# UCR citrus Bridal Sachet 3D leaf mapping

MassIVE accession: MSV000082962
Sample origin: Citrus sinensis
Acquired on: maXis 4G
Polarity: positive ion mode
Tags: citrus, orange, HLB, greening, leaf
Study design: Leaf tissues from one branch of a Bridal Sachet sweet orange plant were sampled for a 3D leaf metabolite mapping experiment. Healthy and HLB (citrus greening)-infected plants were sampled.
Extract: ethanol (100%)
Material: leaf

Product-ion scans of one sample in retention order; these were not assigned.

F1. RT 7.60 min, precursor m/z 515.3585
mzs: [89.0556, 121.0634, 133.0840, 147.0795, 163.1024, 165.0918, 167.1092, 175.1179, 177.1108, 221.1324, 233.1890, 234.1986, 277.2167, 278.2191, 298.1672, 303.0623, 309.1902, 321.2404, 327.7378, 343.1883, 359.2177, 360.2096, 403.2375, 404.2384, 474.2992, 478.2124, 513.2908, 515.3610]
intensities: [8, 14, 27, 7, 5, 11, 6, 4, 31, 6, 19, 6, 21, 5, 7, 4, 5, 10, 5, 4, 5, 5, 29, 21, 4, 4, 4, 100]

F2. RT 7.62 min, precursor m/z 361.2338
mzs: [84.0850, 97.0609, 110.0969, 126.0956, 133.0813, 137.0550, 163.0725, 164.0448, 166.9832, 197.0883, 199.0224, 208.9287, 209.0625, 218.1007, 259.2038, 277.0908, 278.1840, 278.2333, 283.1168, 285.1813, 291.2050, 303.1560, 309.1356, 313.1236, 324.2500, 325.2998, 359.2144, 361.2337]
intensities: [2, 3, 3, 2, 2, 2, 2, 3, 2, 2, 2, 2, 2, 2, 2, 2, 1, 4, 1, 2, 2, 1, 2, 1, 2, 1, 3, 100]

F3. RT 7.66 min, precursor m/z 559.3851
mzs: [89.0538, 113.1283, 117.0661, 121.0641, 133.0837, 135.0800, 165.0934, 177.0717, 177.1081, 211.1294, 227.0274, 233.1919, 247.1185, 259.2032, 263.1931, 265.1681, 266.1694, 271.1642, 275.1983, 277.2148, 278.2199, 285.0829, 321.1950, 408.2622, 447.2592, 448.2661, 514.2888, 559.3881]
intensities: [44, 12, 10, 36, 40, 11, 27, 12, 35, 14, 9, 66, 9, 22, 9, 12, 13, 10, 9, 61, 14, 9, 9, 9, 62, 29, 10, 100]

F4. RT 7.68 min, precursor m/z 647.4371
mzs: [87.0391, 89.0555, 119.0752, 121.0557, 131.0698, 133.0834, 147.0773, 149.0936, 177.1141, 217.1709, 221.1367, 233.1913, 256.1588, 265.1674, 277.2140, 278.2191, 279.1570, 303.2289, 321.2527, 341.2179, 421.0867, 455.1491, 489.3590, 535.3203, 554.2311, 559.3748, 613.2079, 647.4403]
intensities: [30, 33, 10, 14, 22, 53, 26, 12, 100, 19, 46, 37, 11, 14, 62, 12, 20, 11, 15, 10, 12, 11, 11, 14, 15, 13, 12, 86]

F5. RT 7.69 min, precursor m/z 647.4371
mzs: [89.0562, 103.0535, 121.0609, 131.0630, 133.0828, 135.1188, 165.0970, 175.0952, 177.1086, 221.1366, 233.1889, 234.1991, 255.1604, 277.2199, 278.2175, 321.2153, 321.2464, 343.2033, 359.2114, 479.2230, 534.1030, 535.3119, 536.3097, 571.1904, 598.3300, 604.4114, 644.4072, 647.4409]
intensities: [30, 6, 14, 8, 74, 9, 8, 13, 34, 19, 15, 7, 12, 53, 22, 8, 22, 8, 10, 6, 7, 26, 7, 7, 10, 9, 6, 100]

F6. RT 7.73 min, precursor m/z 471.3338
mzs: [87.0453, 89.0382, 89.0563, 121.0611, 133.0929, 159.1180, 165.0881, 177.1178, 199.1278, 209.0763, 233.1906, 243.1593, 260.0626, 265.1605, 268.9761, 277.2108, 284.1138, 333.1481, 359.2034, 360.2144, 396.1805, 402.1827, 408.7352, 423.2138, 438.7235, 447.6868, 464.8227, 471.3340]
intensities: [13, 16, 34, 25, 32, 15, 46, 23, 20, 14, 26, 17, 15, 13, 13, 39, 13, 19, 90, 14, 14, 16, 16, 17, 16, 16, 13, 100]

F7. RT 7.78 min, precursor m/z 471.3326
mzs: [87.0474, 89.0554, 113.1306, 121.0618, 133.0835, 147.0909, 165.0896, 177.1122, 207.1442, 227.0807, 233.1491, 233.1969, 234.1895, 243.1612, 253.1331, 271.1518, 277.2165, 316.1851, 321.2519, 359.2073, 360.2120, 378.7221, 408.7578, 409.2414, 452.3593, 455.3405, 464.8130, 471.3373]
intensities: [9, 19, 10, 29, 36, 10, 31, 25, 9, 9, 10, 30, 9, 9, 11, 11, 38, 10, 13, 84, 18, 9, 16, 12, 9, 10, 13, 100]

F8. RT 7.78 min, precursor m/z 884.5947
mzs: [89.0563, 93.0657, 107.0418, 133.0828, 134.0755, 151.0805, 163.0913, 165.0881, 177.1144, 233.1876, 235.1353, 267.1530, 277.2107, 278.2196, 282.1218, 321.2327, 355.1789, 439.2646, 481.3179, 639.3955, 656.9965, 709.4139, 748.0440, 820.9506, 863.1685, 867.5685, 868.5757, 884.5992]
intensities: [13, 8, 7, 20, 7, 9, 7, 10, 9, 22, 6, 6, 9, 7, 7, 7, 9, 8, 8, 8, 13, 7, 6, 8, 6, 12, 7, 100]

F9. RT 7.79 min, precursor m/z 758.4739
mzs: [127.0349, 155.0631, 165.0957, 171.0576, 175.0953, 178.1303, 199.1009, 215.0854, 228.1307, 234.1806, 244.1098, 250.1647, 259.2095, 260.2106, 281.1803, 301.2157, 331.1809, 347.1771, 361.2183, 466.7832, 535.2989, 539.3792, 738.5341, 745.5329, 754.5314, 755.5266, 756.5451, 758.4726]
intensities: [4, 3, 3, 5, 3, 3, 5, 5, 3, 3, 3, 3, 4, 4, 3, 3, 5, 3, 3, 3, 6, 3, 5, 3, 7, 9, 6, 100]

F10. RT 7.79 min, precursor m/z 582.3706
mzs: [101.0891, 133.0880, 159.1319, 167.0766, 171.0603, 183.1033, 184.1047, 203.0831, 217.1961, 218.0735, 262.1024, 269.1116, 277.1431, 321.9343, 350.1751, 379.1990, 387.0934, 405.3170, 410.2015, 417.2269, 441.1173, 471.0061, 477.9989, 491.1800, 539.3101, 574.3979, 580.3771, 582.3689]
intensities: [3, 2, 1, 2, 2, 2, 2, 2, 2, 1, 3, 2, 1, 2, 2, 2, 2, 2, 3, 2, 2, 1, 1, 2, 2, 2, 3, 100]

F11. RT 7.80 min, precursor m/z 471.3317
mzs: [87.0382, 89.0561, 133.0860, 134.0854, 147.0711, 149.0801, 154.9688, 165.0913, 173.0754, 177.1120, 188.0995, 233.1913, 244.1559, 259.1111, 269.1031, 271.1541, 277.2149, 278.2204, 293.1458, 299.1664, 317.7041, 321.2442, 359.2039, 434.1853, 445.3557, 453.2051, 469.2448, 471.3342]
intensities: [17, 26, 60, 24, 13, 11, 13, 43, 13, 31, 13, 25, 13, 15, 11, 13, 52, 11, 13, 13, 17, 24, 88, 12, 12, 12, 13, 100]

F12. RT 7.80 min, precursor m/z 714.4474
mzs: [89.0550, 188.0622, 200.0779, 202.0827, 215.0910, 216.0930, 229.0986, 259.1069, 259.1493, 281.0814, 287.1495, 303.1411, 303.9381, 323.2507, 333.2422, 375.2132, 391.1951, 404.1491, 436.0933, 490.0647, 507.2868, 641.3561, 675.0859, 693.9640, 710.4982, 711.4938, 712.5605, 714.4483]
intensities: [6, 3, 2, 4, 2, 2, 3, 3, 2, 2, 5, 4, 2, 2, 3, 3, 4, 3, 2, 2, 3, 3, 2, 2, 6, 6, 2, 100]

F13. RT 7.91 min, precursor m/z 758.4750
mzs: [85.0735, 89.0556, 101.0571, 133.0829, 175.1263, 199.0929, 204.1042, 232.0868, 244.1380, 259.1245, 346.8242, 360.2210, 375.1943, 421.2337, 423.2005, 479.2498, 488.0329, 506.1288, 507.2731, 538.2427, 628.0691, 663.5994, 685.3695, 693.7797, 754.5204, 755.5182, 756.5150, 758.4755]
intensities: [3, 5, 3, 11, 4, 4, 3, 3, 3, 4, 3, 3, 5, 4, 5, 6, 3, 4, 7, 3, 4, 4, 4, 4, 6, 7, 4, 100]

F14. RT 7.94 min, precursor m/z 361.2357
mzs: [214.1424, 219.1403, 223.1371, 224.0383, 230.0976, 239.0188, 265.1410, 308.9786, 315.1744, 327.0787, 339.1947, 343.1970, 343.2599, 359.0983, 359.2192, 361.2384]
intensities: [3, 2, 3, 2, 2, 2, 2, 1, 2, 2, 2, 5, 1, 2, 33, 100]

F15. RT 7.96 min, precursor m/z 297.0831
mzs: [81.0646, 83.0832, 136.9329, 148.9077, 163.0807, 169.1017, 180.9522, 183.2030, 196.9310, 197.1400, 198.1072, 203.9399, 209.0098, 210.9921, 218.9935, 225.0415, 227.0245, 250.9374, 265.0229, 267.0017, 268.0027, 275.1526, 276.1779, 283.0276, 297.0869]
intensities: [13, 13, 12, 10, 12, 18, 6, 15, 10, 20, 21, 20, 9, 11, 8, 38, 9, 11, 20, 37, 9, 16, 9, 100, 10]

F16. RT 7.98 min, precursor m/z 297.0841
mzs: [95.0771, 111.1188, 113.0875, 129.0912, 150.9687, 160.9828, 181.1576, 227.0381, 255.0111, 265.0198, 267.0095, 279.2231, 281.0558, 281.0684, 282.9601, 283.0336, 284.0359, 293.1468, 295.2542]
intensities: [37, 25, 32, 23, 39, 17, 48, 31, 20, 100, 35, 27, 47, 63, 27, 93, 15, 27, 35]

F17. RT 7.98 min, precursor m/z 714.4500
mzs: [121.0592, 151.1030, 155.0635, 171.0652, 185.0772, 210.1197, 258.1312, 287.1470, 321.0851, 334.9567, 353.0422, 359.2231, 375.2070, 422.1942, 428.8493, 463.2618, 479.2543, 519.2194, 579.2961, 593.2711, 641.3577, 656.3692, 667.4096, 694.4775, 711.3710, 711.5162, 712.5117, 714.4516]
intensities: [2, 2, 4, 2, 3, 2, 2, 4, 3, 3, 3, 6, 3, 3, 2, 6, 4, 3, 2, 3, 7, 3, 3, 3, 3, 6, 3, 100]

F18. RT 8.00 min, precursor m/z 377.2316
mzs: [123.0399, 133.0846, 137.0556, 142.0219, 173.1172, 175.0161, 189.0700, 198.0535, 209.1209, 221.1146, 223.1375, 227.9407, 228.1089, 230.1658, 238.0818, 249.1402, 271.0559, 276.1648, 291.1520, 302.1130, 330.2984, 339.2294, 345.0639, 359.2133, 360.2209, 366.1064, 375.1142, 377.2329]
intensities: [10, 4, 5, 12, 6, 6, 6, 5, 5, 4, 4, 6, 5, 4, 4, 6, 7, 6, 23, 5, 3, 7, 4, 4, 4, 4, 9, 100]

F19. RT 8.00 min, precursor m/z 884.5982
mzs: [121.0643, 149.0973, 150.0649, 165.0929, 177.1120, 219.1748, 227.1176, 233.1886, 235.2032, 277.0844, 279.2238, 309.1946, 324.1774, 347.2499, 413.1246, 441.2621, 443.1783, 501.2328, 545.2545, 668.5961, 706.9362, 721.2239, 741.7772, 752.4100, 792.8970, 867.5573, 871.4026, 884.6017]
intensities: [8, 8, 9, 10, 12, 8, 8, 34, 9, 7, 8, 11, 11, 9, 8, 10, 8, 7, 8, 8, 10, 10, 8, 8, 8, 17, 9, 100]

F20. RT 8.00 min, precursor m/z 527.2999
mzs: [79.0510, 89.0577, 101.0578, 121.0477, 133.0825, 147.0807, 165.0540, 167.1112, 177.0833, 199.1243, 226.0849, 233.1870, 247.0838, 247.1326, 248.1252, 257.0768, 301.1572, 303.1561, 346.0791, 393.0586, 476.8525, 493.3062, 497.2733, 515.3630, 524.1149, 524.3491, 525.2937, 527.3025]
intensities: [6, 6, 6, 9, 16, 12, 6, 5, 5, 6, 6, 19, 5, 13, 7, 6, 7, 8, 5, 6, 5, 5, 5, 10, 5, 5, 11, 100]

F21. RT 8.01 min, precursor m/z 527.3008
mzs: [89.0542, 93.0660, 101.0568, 133.0876, 147.0814, 165.0859, 199.1267, 233.1919, 235.1380, 247.1271, 252.9742, 261.1816, 277.2172, 287.1501, 303.1600, 309.1883, 395.4791, 403.2302, 403.2777, 457.2143, 466.2048, 474.2892, 486.7729, 510.5028, 515.3554, 525.2947, 525.7886, 527.2983]
intensities: [7, 4, 4, 10, 5, 4, 4, 10, 4, 12, 4, 3, 11, 4, 4, 4, 4, 8, 4, 4, 4, 4, 6, 5, 18, 8, 5, 100]

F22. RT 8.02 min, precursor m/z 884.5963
mzs: [89.0588, 121.0617, 133.0812, 164.1159, 175.1092, 177.1098, 217.1702, 233.1887, 237.1508, 277.2180, 278.2220, 337.2620, 378.1576, 397.2809, 495.0113, 511.9295, 567.3263, 597.2437, 609.4134, 698.1243, 747.8972, 842.0589, 843.4480, 846.5173, 863.4146, 867.5970, 869.5054, 884.5999]
intensities: [26, 29, 29, 12, 14, 24, 10, 21, 10, 22, 10, 13, 9, 9, 11, 10, 18, 16, 10, 14, 9, 10, 11, 10, 11, 29, 10, 100]

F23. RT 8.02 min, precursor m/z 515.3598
mzs: [89.0545, 105.0651, 119.0823, 121.0581, 133.0829, 165.0929, 177.1139, 193.1200, 231.0708, 231.1763, 233.1915, 234.1919, 255.0226, 277.2050, 301.7143, 315.1753, 338.2755, 343.0750, 367.7329, 397.1204, 403.2287, 404.2293, 419.0154, 428.1812, 465.2744, 474.1703, 508.8473, 515.3628]
intensities: [43, 14, 12, 14, 68, 15, 22, 12, 10, 14, 14, 12, 11, 14, 14, 15, 13, 14, 13, 12, 27, 18, 12, 13, 11, 13, 18, 100]

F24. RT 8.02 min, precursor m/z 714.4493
mzs: [90.0605, 119.0828, 133.1149, 149.1336, 183.1040, 201.0967, 215.0847, 233.0999, 234.2037, 244.1305, 259.1221, 287.1452, 303.1481, 315.1671, 331.1779, 375.2069, 378.2158, 437.2409, 439.2008, 463.2492, 464.2506, 465.2623, 480.2720, 641.3619, 685.3257, 710.4834, 711.5117, 714.4503]
intensities: [2, 3, 3, 3, 4, 3, 4, 3, 4, 3, 2, 5, 3, 2, 5, 3, 3, 2, 2, 6, 4, 3, 3, 3, 3, 6, 8, 100]

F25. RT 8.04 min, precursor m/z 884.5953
mzs: [97.0971, 133.0867, 147.0824, 161.0932, 163.1047, 177.1134, 233.1926, 266.1660, 277.2137, 280.1721, 287.2309, 319.2024, 375.1691, 378.8205, 398.9100, 409.0250, 457.2059, 543.2789, 616.7720, 625.3472, 652.8463, 805.0300, 839.4847, 867.5474, 868.5696, 880.3660, 881.5524, 884.5948]
intensities: [8, 11, 11, 11, 11, 17, 9, 12, 13, 15, 10, 11, 15, 8, 11, 8, 9, 9, 9, 10, 16, 9, 9, 9, 21, 9, 12, 100]

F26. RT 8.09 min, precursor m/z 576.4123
mzs: [89.0543, 121.0603, 133.0847, 147.0772, 149.0937, 163.1167, 165.0870, 177.1117, 178.1176, 209.1241, 210.1184, 221.1396, 223.1505, 233.1936, 234.1990, 259.2131, 261.2188, 277.2176, 283.1751, 303.2476, 321.2419, 365.2615, 447.2633, 448.2671, 559.3854, 560.3907, 561.3943, 576.4133]
intensities: [6, 6, 14, 2, 3, 2, 2, 8, 2, 2, 1, 3, 2, 12, 2, 3, 2, 14, 2, 2, 4, 2, 3, 4, 43, 21, 4, 100]

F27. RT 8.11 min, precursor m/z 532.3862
mzs: [89.0414, 89.0559, 121.0620, 133.0834, 135.0857, 147.0791, 149.1313, 164.9743, 165.0889, 177.1114, 178.1091, 197.0670, 209.1141, 233.1854, 234.1947, 265.1678, 277.2170, 278.2144, 279.0043, 321.2413, 359.2021, 403.2340, 404.2386, 477.1151, 515.3592, 516.3678, 517.3562, 532.3883]
intensities: [4, 11, 7, 24, 3, 6, 3, 3, 10, 13, 5, 3, 4, 14, 5, 3, 26, 6, 3, 4, 6, 16, 8, 3, 73, 22, 4, 100]

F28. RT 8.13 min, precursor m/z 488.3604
mzs: [89.0581, 90.0639, 95.0763, 111.0324, 133.0830, 147.0802, 149.1072, 161.0975, 165.0921, 177.1093, 181.0540, 207.1491, 233.1938, 272.1598, 277.2173, 278.2226, 303.2398, 315.1784, 359.2085, 360.1982, 431.2492, 471.3316, 472.3354, 473.3326, 485.2669, 486.2872, 486.3502, 488.3629]
intensities: [10, 6, 3, 3, 10, 8, 3, 3, 18, 8, 3, 3, 11, 3, 12, 4, 4, 6, 31, 4, 3, 100, 17, 3, 4, 4, 3, 59]

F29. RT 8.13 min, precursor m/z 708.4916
mzs: [87.0412, 89.0562, 121.0605, 121.0735, 133.0829, 135.0923, 147.0778, 149.0943, 149.1337, 165.0615, 165.0913, 177.1120, 199.0968, 217.1310, 232.0925, 233.1899, 234.1972, 259.1979, 277.2139, 278.2205, 321.2452, 364.2555, 381.2055, 391.9443, 580.3487, 691.4604, 692.4650, 708.4935]
intensities: [4, 11, 2, 2, 12, 2, 2, 3, 2, 2, 5, 6, 3, 3, 4, 17, 4, 2, 6, 3, 2, 3, 2, 2, 2, 18, 13, 100]

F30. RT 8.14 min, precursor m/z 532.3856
mzs: [89.0574, 92.0651, 121.0618, 133.0839, 147.0823, 165.0891, 166.0954, 177.1104, 209.1136, 211.1325, 233.1900, 234.1937, 239.1436, 259.2051, 277.2178, 278.2164, 321.2426, 365.7059, 403.2342, 404.2385, 450.1953, 471.3461, 515.3586, 516.3663, 517.3730, 529.2925, 530.8712, 532.3885]
intensities: [11, 2, 6, 16, 4, 4, 3, 11, 4, 3, 8, 2, 4, 3, 16, 4, 7, 3, 19, 6, 2, 3, 62, 19, 2, 2, 3, 100]

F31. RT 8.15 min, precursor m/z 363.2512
mzs: [207.0549, 210.0807, 238.9828, 254.8928, 258.9215, 321.1136, 361.2358, 363.2523]
intensities: [3, 4, 3, 3, 3, 3, 78, 100]

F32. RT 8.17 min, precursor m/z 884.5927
mzs: [88.0421, 89.0509, 119.0466, 132.0531, 133.0829, 197.0468, 208.9605, 219.9534, 233.1844, 261.1166, 267.1762, 277.2181, 327.0828, 354.8784, 385.2389, 398.3837, 444.3508, 450.0208, 497.1186, 524.3837, 524.9224, 669.1587, 785.3817, 808.4352, 836.4117, 847.6482, 867.5483, 884.5893]
intensities: [7, 10, 8, 8, 20, 10, 7, 8, 19, 11, 10, 15, 12, 8, 8, 12, 8, 10, 10, 8, 8, 9, 8, 9, 10, 14, 7, 100]

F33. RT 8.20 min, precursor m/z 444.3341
mzs: [89.0550, 99.0761, 103.0519, 108.0854, 117.0915, 119.0830, 121.0626, 133.0865, 147.0819, 147.1206, 165.0952, 166.0950, 177.1156, 233.1879, 253.1438, 276.1461, 277.2183, 279.9500, 315.1355, 315.1807, 316.1858, 321.2479, 369.0635, 427.3118, 428.3161, 428.3565, 436.7906, 444.3366]
intensities: [17, 6, 6, 9, 5, 5, 22, 15, 5, 8, 12, 8, 10, 11, 6, 8, 12, 7, 6, 96, 8, 6, 8, 100, 27, 5, 7, 54]

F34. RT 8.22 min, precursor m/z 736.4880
mzs: [87.0397, 89.0545, 131.0688, 133.0832, 135.0714, 147.0818, 188.9651, 205.1077, 208.0554, 221.1374, 232.9373, 234.2008, 253.1465, 277.2131, 299.1875, 321.2297, 365.2705, 376.2183, 403.2209, 419.1894, 500.2570, 574.7873, 574.9213, 585.2587, 605.1227, 691.4646, 719.4315, 736.4901]
intensities: [8, 13, 7, 17, 6, 7, 7, 7, 7, 5, 7, 5, 6, 28, 7, 5, 7, 7, 6, 6, 5, 6, 6, 6, 6, 13, 6, 100]

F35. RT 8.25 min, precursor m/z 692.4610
mzs: [89.0577, 121.0598, 131.0739, 133.0812, 133.0945, 165.0803, 167.0934, 177.1166, 193.0832, 233.1880, 234.1972, 244.1565, 255.1604, 264.9637, 265.1651, 273.1064, 277.2168, 309.1784, 321.2469, 324.1838, 355.2766, 363.2620, 410.3014, 495.7185, 587.5262, 643.6522, 688.3873, 692.4618]
intensities: [16, 24, 12, 5, 6, 5, 6, 11, 5, 17, 5, 9, 8, 5, 7, 5, 24, 5, 7, 6, 5, 5, 5, 5, 5, 5, 5, 100]

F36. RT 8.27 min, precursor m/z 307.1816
mzs: [119.0811, 131.0832, 146.1086, 147.0525, 148.0576, 161.1306, 162.1363, 307.1822]
intensities: [1, 1, 3, 10, 1, 51, 5, 100]

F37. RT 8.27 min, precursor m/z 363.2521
mzs: [89.0571, 115.0330, 178.0518, 180.9780, 234.0296, 255.1465, 263.1661, 285.0329, 298.8159, 321.1248, 328.8442, 332.6540, 340.9397, 346.0355, 361.1748, 361.2365, 363.2529]
intensities: [3, 2, 2, 2, 2, 2, 2, 1, 2, 1, 1, 3, 1, 1, 2, 26, 100]

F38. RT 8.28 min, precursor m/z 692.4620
mzs: [87.0404, 89.0581, 101.0869, 121.0646, 121.0784, 133.0823, 135.0783, 145.1012, 165.0879, 175.1055, 177.1055, 233.1918, 258.0652, 277.2154, 344.9895, 346.9846, 363.2476, 365.2326, 400.9614, 404.0144, 415.0123, 472.3363, 554.9301, 581.3465, 598.0118, 604.4566, 680.3112, 692.4615]
intensities: [11, 17, 9, 17, 12, 29, 19, 9, 23, 14, 25, 39, 12, 29, 11, 9, 21, 11, 12, 10, 9, 10, 9, 13, 11, 9, 12, 100]

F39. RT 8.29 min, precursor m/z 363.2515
mzs: [82.9398, 90.9707, 112.0002, 115.0354, 161.9509, 196.0840, 206.8198, 207.0507, 223.1376, 233.1153, 233.1900, 263.1614, 288.9867, 319.1386, 337.0562, 341.1847, 347.0687, 349.2090, 352.7098, 359.1190, 359.3137, 360.7448, 361.1945, 361.2360, 361.3007, 363.2532]
intensities: [2, 2, 2, 1, 2, 2, 2, 1, 2, 2, 1, 1, 2, 2, 3, 2, 1, 2, 2, 1, 1, 1, 2, 43, 2, 100]

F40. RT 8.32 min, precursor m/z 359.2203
mzs: [107.0830, 149.0251, 175.0151, 175.1170, 184.9892, 195.1411, 205.1563, 215.1793, 218.9506, 228.1011, 229.1264, 231.2066, 240.1009, 249.1958, 253.1964, 291.1082, 301.2448, 306.1101, 315.1659, 316.1755, 317.1783, 351.2100, 355.0791, 359.2214]
intensities: [1, 1, 1, 1, 1, 1, 1, 1, 1, 1, 1, 1, 1, 1, 1, 1, 1, 1, 1, 1, 1, 1, 1, 100]

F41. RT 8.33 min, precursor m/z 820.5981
mzs: [89.0552, 115.0878, 117.0854, 120.0841, 129.0529, 133.0814, 175.0818, 177.1175, 192.0406, 251.0704, 257.2583, 262.2369, 277.2108, 293.2125, 341.1889, 353.2195, 359.2241, 365.2790, 389.3224, 419.2479, 594.1315, 639.7219, 716.7825, 788.8254, 817.4681, 818.4825, 818.5624, 820.6034]
intensities: [16, 6, 15, 10, 9, 7, 7, 14, 9, 8, 7, 7, 8, 7, 9, 15, 15, 10, 9, 7, 7, 8, 7, 9, 23, 21, 8, 100]

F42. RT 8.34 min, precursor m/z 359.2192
mzs: [103.0505, 133.0846, 133.1071, 147.1124, 149.0177, 155.0855, 159.1085, 163.0698, 173.9545, 177.1242, 224.0160, 228.1301, 240.2041, 258.1351, 285.1057, 303.0316, 314.7880, 323.2532, 328.0107, 331.3048, 338.1399, 345.0751, 350.2406, 351.2078, 357.1916, 357.2728, 357.3529, 359.2214]
intensities: [2, 2, 1, 2, 3, 1, 2, 2, 2, 3, 1, 2, 1, 3, 1, 2, 2, 2, 1, 2, 2, 1, 2, 2, 4, 1, 1, 100]

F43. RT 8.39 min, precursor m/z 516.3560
mzs: [83.0454, 89.0549, 108.0644, 119.0812, 121.0635, 133.0820, 149.0944, 150.0655, 177.1108, 178.9997, 233.1959, 277.2173, 278.2188, 319.2178, 321.2394, 345.1622, 353.2287, 359.2147, 360.2114, 403.2302, 427.3051, 452.7924, 455.7534, 471.3388, 472.3308, 508.8317, 511.3100, 516.3566]
intensities: [6, 37, 8, 12, 14, 28, 6, 8, 26, 6, 12, 25, 6, 7, 12, 6, 6, 14, 10, 15, 7, 6, 14, 15, 11, 6, 6, 100]

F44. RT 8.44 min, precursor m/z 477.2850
mzs: [89.0557, 105.0654, 107.0809, 133.0854, 165.0885, 166.0904, 176.1375, 177.1294, 177.1629, 227.0941, 233.1885, 235.1945, 264.9979, 277.0953, 303.1248, 304.1946, 319.1110, 443.3575, 459.3859, 467.2926, 473.3535, 473.5674, 474.3501, 475.3524, 477.2858]
intensities: [3, 3, 3, 3, 5, 3, 2, 2, 2, 2, 3, 3, 2, 3, 2, 3, 3, 4, 2, 6, 4, 3, 100, 38, 45]

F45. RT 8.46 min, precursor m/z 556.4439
mzs: [89.0544, 90.0586, 101.0934, 121.0614, 133.0848, 134.0878, 169.1850, 173.0444, 177.1125, 221.1154, 239.1542, 250.9008, 277.2184, 278.1275, 301.2934, 371.2398, 403.2353, 445.2328, 447.2575, 447.3041, 453.2557, 495.3712, 539.4196, 540.4203, 543.3644, 553.2272, 554.3151, 556.4465]
intensities: [34, 9, 9, 21, 55, 11, 16, 10, 14, 8, 10, 10, 29, 13, 8, 15, 10, 9, 16, 10, 9, 10, 77, 21, 8, 8, 11, 100]

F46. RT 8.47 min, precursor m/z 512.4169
mzs: [85.0958, 89.0555, 103.0344, 133.0838, 149.0086, 149.1015, 165.0877, 177.1128, 222.1424, 227.0934, 233.1870, 243.1350, 257.2464, 277.2208, 278.2164, 283.1725, 327.2058, 334.8532, 339.2185, 403.2397, 404.2574, 450.0987, 464.7562, 495.3916, 496.3998, 497.4075, 509.2793, 512.4182]
intensities: [18, 49, 15, 23, 15, 11, 18, 18, 12, 11, 24, 11, 11, 27, 12, 11, 54, 11, 17, 21, 11, 15, 13, 100, 23, 19, 18, 54]

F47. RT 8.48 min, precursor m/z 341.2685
mzs: [138.0824, 149.0541, 158.9655, 163.0252, 163.0952, 174.8922, 209.1140, 221.0722, 233.0668, 246.9521, 248.9209, 282.3112, 323.0312, 331.7002, 339.1651, 341.2668]
intensities: [4, 4, 2, 4, 3, 5, 4, 5, 2, 2, 4, 2, 2, 5, 4, 100]

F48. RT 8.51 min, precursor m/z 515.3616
mzs: [87.0385, 89.0576, 117.0896, 124.0761, 125.1269, 133.0816, 137.9935, 165.0844, 175.1022, 223.0478, 233.1860, 277.2191, 296.1950, 321.2445, 327.2064, 345.7383, 347.2086, 351.2477, 359.2121, 403.1820, 403.2357, 453.8021, 471.7067, 479.9499, 495.3923, 496.3820, 513.4120, 515.3635]
intensities: [17, 51, 17, 21, 18, 41, 19, 18, 21, 16, 56, 61, 18, 23, 32, 24, 16, 17, 47, 18, 73, 16, 23, 34, 45, 31, 29, 100]

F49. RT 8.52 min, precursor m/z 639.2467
mzs: [330.8710, 386.1268, 398.1409, 405.2099, 414.1442, 421.2152, 435.2377, 437.1981, 438.2079, 465.1939, 466.1942, 479.2071, 480.2123, 503.2309, 506.2158, 507.2476, 517.2247, 517.3824, 535.2642, 536.2340, 537.2101, 552.2389, 562.2267, 579.2263, 580.2449, 581.2512, 626.2448, 639.2462]
intensities: [5, 5, 4, 4, 7, 5, 4, 7, 4, 10, 11, 15, 10, 5, 6, 5, 13, 5, 10, 7, 5, 9, 5, 13, 4, 6, 5, 100]

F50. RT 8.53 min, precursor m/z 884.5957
mzs: [89.0572, 117.0855, 133.0806, 135.1199, 144.0942, 145.1044, 177.1136, 233.1900, 246.1158, 277.2124, 320.8733, 321.1110, 331.1768, 336.9029, 359.2213, 476.2781, 479.2071, 571.1981, 586.5590, 597.3159, 657.3786, 713.1429, 775.7682, 790.5835, 791.6183, 867.5889, 869.5679, 884.5888]
intensities: [12, 14, 9, 11, 11, 9, 17, 29, 11, 19, 8, 12, 9, 9, 9, 8, 12, 10, 9, 9, 15, 13, 9, 12, 9, 18, 10, 100]

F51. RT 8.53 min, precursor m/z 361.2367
mzs: [132.9834, 195.1391, 196.9792, 265.1624, 274.9343, 298.0907, 319.1997, 326.1054, 343.1627, 343.2445, 359.2105, 359.3298, 361.2373]
intensities: [2, 3, 3, 3, 6, 4, 4, 5, 2, 2, 17, 5, 100]
